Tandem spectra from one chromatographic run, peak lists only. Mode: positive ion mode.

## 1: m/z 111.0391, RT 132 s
strong (>30%): 87.0053 88.0066 96.0153
medium (5-30%): 87.8742 88.9846 91.0252 91.0441 95.9958 99.0108 100.0142 107.0379

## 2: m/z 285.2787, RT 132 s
strong (>30%): 83.0216 89.0577 98.9752 115.0748 117.0880 131.1069 134.0872 139.0375 159.1358 189.0897 206.9320 212.9227 219.0254 223.0893 226.1491 236.0577 238.1607 240.0603 243.1441 251.2450 263.9778 264.9088

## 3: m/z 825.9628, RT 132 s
strong (>30%): 825.9637
medium (5-30%): 148.0366 223.9483 227.9163 253.9399 263.9035 283.9602 389.0217 475.0231 528.9766 581.9239 610.3867 610.8484 619.6598 619.7885 666.1655 672.0739 679.9715 702.0753 721.9506 749.5081 822.0188

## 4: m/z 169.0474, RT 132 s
strong (>30%): 98.9970 107.0852 122.0372 146.0335 146.9647 150.0022 169.0498
medium (5-30%): 109.9387 125.0555 139.9814

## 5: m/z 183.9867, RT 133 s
strong (>30%): 97.9678 113.9664 140.0167 141.9558 159.9702
medium (5-30%): 84.9655 89.9417 106.9433 107.0502 118.9388 125.0621 130.0574 131.9756 139.9908 140.0331 141.9782 142.9663 153.0541 159.9927 160.0323 161.9680 162.1720

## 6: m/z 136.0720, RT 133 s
strong (>30%): 81.0018 84.9765 116.9633 136.0749

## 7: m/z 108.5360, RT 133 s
strong (>30%): 77.9976 87.0037 90.9474 95.1195 96.0082 98.0149 99.0128

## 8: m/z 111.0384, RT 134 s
strong (>30%): 88.0227 96.0134 99.0133 105.0135
medium (5-30%): 87.0055 88.1260 91.0119 91.0252 97.0268 98.8961

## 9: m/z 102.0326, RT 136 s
strong (>30%): 79.0158 84.9622 88.0208 97.0270
medium (5-30%): 80.0226 88.1036

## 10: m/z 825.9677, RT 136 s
strong (>30%): 185.9105 229.9255 236.1586 263.9084 321.9254 407.3993 695.9452 698.4301 731.4789 798.9521 825.9590
medium (5-30%): 317.0257 415.0504 451.0197 507.5944 581.9363 682.7686 687.2118 693.9560 698.0361 755.5615 770.0283

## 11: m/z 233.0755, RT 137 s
strong (>30%): 87.0469 123.0804 131.9733 144.9569 162.9704 172.0919 174.0969 177.0179 201.0408 201.9212 208.9731 212.9605 215.0864 217.1011 233.0729
medium (5-30%): 135.0882 167.2180

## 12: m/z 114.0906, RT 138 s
strong (>30%): 98.0715 114.0912

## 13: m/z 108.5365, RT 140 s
strong (>30%): 98.5132
medium (5-30%): 88.5071 97.5154 98.5302 98.6472 99.5337 101.3967 106.5202
weak (<5%): 96.0095 98.8487

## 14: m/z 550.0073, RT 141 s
strong (>30%): 83.0216 115.9577 172.1013 294.9174 299.9605 302.9772 322.9355 371.1106 408.8770 453.9880 465.7579 482.5001 505.6568 509.9931 518.9931 526.9883 527.4781 527.9882 530.5140 530.9949 538.5062 548.2838

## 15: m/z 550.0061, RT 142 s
strong (>30%): 115.8673 115.9636 227.9252 247.9285 267.0972 307.0042 324.9319 439.0927 447.1689 457.9994 475.0907 503.1653 513.0908 517.9926 526.4922 526.9891 535.4888 537.4871 538.9860 545.9448 547.7578 548.2650

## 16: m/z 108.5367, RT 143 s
strong (>30%): 77.9975 86.0040 87.0037 96.0115 96.0250 98.0124 105.0155
medium (5-30%): 95.9627 98.8664 99.0127

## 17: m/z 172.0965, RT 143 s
strong (>30%): 83.0850 87.0453 114.0088 126.0153 130.1208 153.1323 153.9599 159.9870 162.0630
medium (5-30%): 153.8934

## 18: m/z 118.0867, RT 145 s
strong (>30%): 118.0874
medium (5-30%): 91.0365

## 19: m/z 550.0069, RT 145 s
strong (>30%): 131.9755 133.9722 235.0265 526.9875 527.4962 528.0351
medium (5-30%): 111.9740 115.9567 135.9722 178.8927 185.9456 213.0126 228.9167 238.1115 245.9854 292.8386 311.0299 339.9399 407.1382 465.1230 511.4935 528.5286

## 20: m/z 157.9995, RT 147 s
strong (>30%): 135.0441 135.9698

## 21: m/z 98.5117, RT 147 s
strong (>30%): 86.5042 87.0042 87.5037 98.5118

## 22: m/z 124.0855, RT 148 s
strong (>30%): 100.0340 102.0370 105.0012 105.9321 124.0857
medium (5-30%): 88.9320 106.9370

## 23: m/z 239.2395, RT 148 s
strong (>30%): 97.9888 109.1002 113.1296 133.0831 137.1359 165.9964 172.0959 175.0975 195.9267 209.1568 216.0054 223.0951
medium (5-30%): 197.0525

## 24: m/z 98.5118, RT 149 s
strong (>30%): 87.0023 88.0196 96.0055

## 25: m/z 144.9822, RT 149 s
strong (>30%): 84.9600 84.9728 86.9560 90.9019 99.0424 103.9548 110.0053 121.9642 122.9700 125.9863 126.9655 127.0417 127.0776 128.0182 144.9824

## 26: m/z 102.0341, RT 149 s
strong (>30%): 79.0161 88.0065 88.0241 97.0300

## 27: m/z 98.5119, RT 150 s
strong (>30%): 79.0192 87.0045
medium (5-30%): 87.8779

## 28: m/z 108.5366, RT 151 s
strong (>30%): 98.5112
medium (5-30%): 87.0016 89.5123 97.5123 104.0481

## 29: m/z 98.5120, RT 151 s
strong (>30%): 87.0014 90.5270 98.5112

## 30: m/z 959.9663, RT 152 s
strong (>30%): 254.1046 746.8002 959.9696
medium (5-30%): 363.9156 424.1347 494.2513 503.1922 519.0021 520.1666 550.7488 565.9773 582.9579 591.1894 689.6212 735.7429 823.3358 833.0038 838.7914 841.0153 924.0297 924.0720 957.9707

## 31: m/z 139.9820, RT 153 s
strong (>30%): 88.0214 97.0289 98.0143 102.9725 116.9654 121.9701 122.9722 126.9633 136.9800 139.9807
medium (5-30%): 82.0286 98.9554 114.0916 115.9721

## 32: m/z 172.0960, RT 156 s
strong (>30%): 88.0140 109.0982 112.9606 114.0938 116.0214 131.9321 147.0442 148.9741 153.9772 154.9804 172.0996
medium (5-30%): 157.1882

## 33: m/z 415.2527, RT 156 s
strong (>30%): 83.0198 96.0893 120.0905 166.0836 175.0397 203.1121 216.1264 237.0360 254.0951 267.7702 294.7979 313.2073 315.2299 319.8741 330.9074 334.1845 346.0551 352.1352 370.0925 372.2410 396.0518 400.2564

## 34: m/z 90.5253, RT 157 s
strong (>30%): 88.0215 88.5276 90.5213

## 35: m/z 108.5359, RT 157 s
strong (>30%): 78.0015 86.0058 87.0024 90.9531 96.0095 96.0874 98.0164
medium (5-30%): 87.9226 96.0582 98.8744 99.9427

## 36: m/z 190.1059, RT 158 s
strong (>30%): 130.0866 131.9778 132.0966 143.9749 163.9998 172.9473 172.9760 180.0671 190.1047
medium (5-30%): 115.9957 166.9841 167.9462 168.0209

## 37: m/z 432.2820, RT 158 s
strong (>30%): 221.1488 254.1015 257.0666 281.9772 313.1440 327.8373 335.0391 342.0213 349.2687 365.9891 409.9388 415.2515 420.8332
medium (5-30%): 133.0557 133.0842 191.0190 315.1629 319.2238 327.2041 328.1001 394.4039 414.6736

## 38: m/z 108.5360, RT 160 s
strong (>30%): 87.0005 90.0058 90.9466 96.0095 97.9318
medium (5-30%): 98.9020 99.9288

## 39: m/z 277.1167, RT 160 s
strong (>30%): 93.0639 103.0508 115.1089 120.0798 120.1058 132.0966 149.0263 166.0914 166.1093 174.9556 183.1694 192.0865 195.0653 205.0404 247.0748 259.1009 277.1147
medium (5-30%): 107.0852 213.9188 236.1157 257.2515 259.1937

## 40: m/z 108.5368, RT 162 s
strong (>30%): 87.0116 98.0124 98.1345 99.0108

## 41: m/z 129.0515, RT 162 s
strong (>30%): 97.0328 110.0179 117.0192 118.0061 129.0482

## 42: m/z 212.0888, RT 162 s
strong (>30%): 85.0993 94.0329 124.9687 130.0864 131.0887 131.9184 138.1248 143.9939 146.0503 149.0566 151.9391 159.0605 181.0795 193.1183 193.1570 193.9507 195.1255 210.2220 212.0921
medium (5-30%): 118.1552 192.0397

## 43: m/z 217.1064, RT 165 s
strong (>30%): 107.0461 111.0461 120.0818 136.9009 137.0917 156.1059 158.1592 174.9582 183.0994 190.9640 201.1168 212.9545 217.1040
medium (5-30%): 197.9997

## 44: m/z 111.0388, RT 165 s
strong (>30%): 87.0046 88.0225 90.0066 96.0112 97.0294 99.0119 108.9591
medium (5-30%): 79.0174 89.0183 100.0600 101.8576 105.1459

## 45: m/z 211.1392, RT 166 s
strong (>30%): 98.0597 100.9947 101.0607 103.0528 123.0803 130.0853 149.0687 153.0487 158.0218 171.0779 174.0994 175.0976 186.9689 193.9701

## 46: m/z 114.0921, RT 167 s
strong (>30%): 114.0907
medium (5-30%): 91.5417

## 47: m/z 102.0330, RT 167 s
strong (>30%): 79.0156 84.9618 88.0230 97.0268
medium (5-30%): 79.0810

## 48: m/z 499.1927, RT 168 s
strong (>30%): 124.1190 412.1958 499.1939
medium (5-30%): 120.0796 172.0960 177.1236 181.0468 182.0572 185.0413 185.0818 201.1225 207.1006 211.0096 245.0354 267.1622 281.1332 332.9936 383.0691 394.0959 409.2146 486.2274 497.2856

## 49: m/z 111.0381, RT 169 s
strong (>30%): 87.0040 88.0229 96.0056 97.0281 99.0134 100.0182
medium (5-30%): 88.8740 96.0465 96.1010

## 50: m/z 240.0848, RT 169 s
strong (>30%): 89.0596 121.0619 135.0766 139.1101 146.9887 163.0312 177.0363 196.1356 199.1230 224.1357 235.0874 240.0860
medium (5-30%): 133.0900 154.9952 200.1989 232.7312

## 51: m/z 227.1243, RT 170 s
strong (>30%): 227.1248
medium (5-30%): 94.0695 108.0418 131.0682 141.1739 144.1013 145.9374 156.9964 157.9918 167.0431 168.1085 175.1107 184.9899 185.9835 199.0108 199.0417 200.9702 202.9874 203.9572 207.0949 209.9626 211.1251

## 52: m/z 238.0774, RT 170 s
strong (>30%): 80.9499 95.0884 133.0556 154.9828 163.0794 169.0481 180.9993 184.1392 189.0896 219.0047 219.1048 219.1401 220.0975 221.0748 228.9889
medium (5-30%): 197.0163 204.0708

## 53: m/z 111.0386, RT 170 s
strong (>30%): 87.0061 88.0196 96.0075 97.0277 99.0108
medium (5-30%): 111.0398

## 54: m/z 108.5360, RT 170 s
strong (>30%): 86.0040 87.0052 97.0268

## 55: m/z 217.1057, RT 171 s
strong (>30%): 79.0474 115.0534 143.0223 172.9995 217.1032
medium (5-30%): 101.0586 111.0440 133.9813 139.1101 140.9780 173.0884 181.1223 183.0994 191.0107 194.9819 198.1172 199.0613 199.1314 201.0942

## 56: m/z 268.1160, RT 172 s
strong (>30%): 97.1053 123.1134 141.0865 157.0462 163.0439 186.1107 187.1184 191.0437 207.1321 208.0887 209.9857 243.9785 247.0184 249.1082 259.8789 264.9152 268.1128
medium (5-30%): 127.1426 187.0776

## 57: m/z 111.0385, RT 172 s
strong (>30%): 87.0033 96.0088 97.0251 99.0126 105.0135
medium (5-30%): 78.0029 79.0139 88.0237 90.0095 90.9493 91.0271 93.0467 100.0123 100.8949 108.0253 109.0359 111.0399

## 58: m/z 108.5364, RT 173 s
strong (>30%): 78.0011 87.0043 87.1081 90.9484 97.0271
medium (5-30%): 96.0095 98.0144

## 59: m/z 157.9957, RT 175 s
strong (>30%): 112.9670 125.9596 131.9733 141.0961 157.9932
medium (5-30%): 106.9886
weak (<5%): 151.1854

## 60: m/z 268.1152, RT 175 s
strong (>30%): 186.1109 268.1143
medium (5-30%): 80.9481 82.0257 85.1030 86.0575 95.0845 112.0455 119.0884 121.1013 136.1206 149.0930 155.0670 171.0935 172.0977 216.0115 231.1358 245.0043 249.0128 249.1102 249.1445 256.1082

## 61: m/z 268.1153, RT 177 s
strong (>30%): 101.0627 102.0664 112.0729 170.0783 186.1125 187.8016 201.0013 250.1275 268.1166
medium (5-30%): 85.0168 100.0818 171.0779 179.1028 186.0676 187.0695 189.1279 193.0851 198.0529 209.0333 227.0198 234.1313 249.1200

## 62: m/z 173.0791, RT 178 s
strong (>30%): 122.0371 133.9261 140.9473 142.0421 143.9748 154.9680 155.9709 173.0756
medium (5-30%): 113.9345 149.1221 156.1109

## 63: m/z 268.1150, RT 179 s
strong (>30%): 172.0940 186.1104 268.1146
medium (5-30%): 87.0450 95.0849 101.0598 123.1156 130.0687 139.0679 149.0614 158.0542 161.0550 188.1150 190.1380 209.0735 210.0923 219.9973 221.0363 221.0866 228.1263 249.1051 251.9953

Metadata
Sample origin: Homo sapiens
MS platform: maXis
Study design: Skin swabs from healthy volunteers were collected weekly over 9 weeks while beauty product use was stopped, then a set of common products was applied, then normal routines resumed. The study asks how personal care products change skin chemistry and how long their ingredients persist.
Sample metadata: treatment: personal products before study; material: skin swab, Face; method: C18 positive ESI, maXis Q-TOF; time: week 0; clinical group: healthy
Title: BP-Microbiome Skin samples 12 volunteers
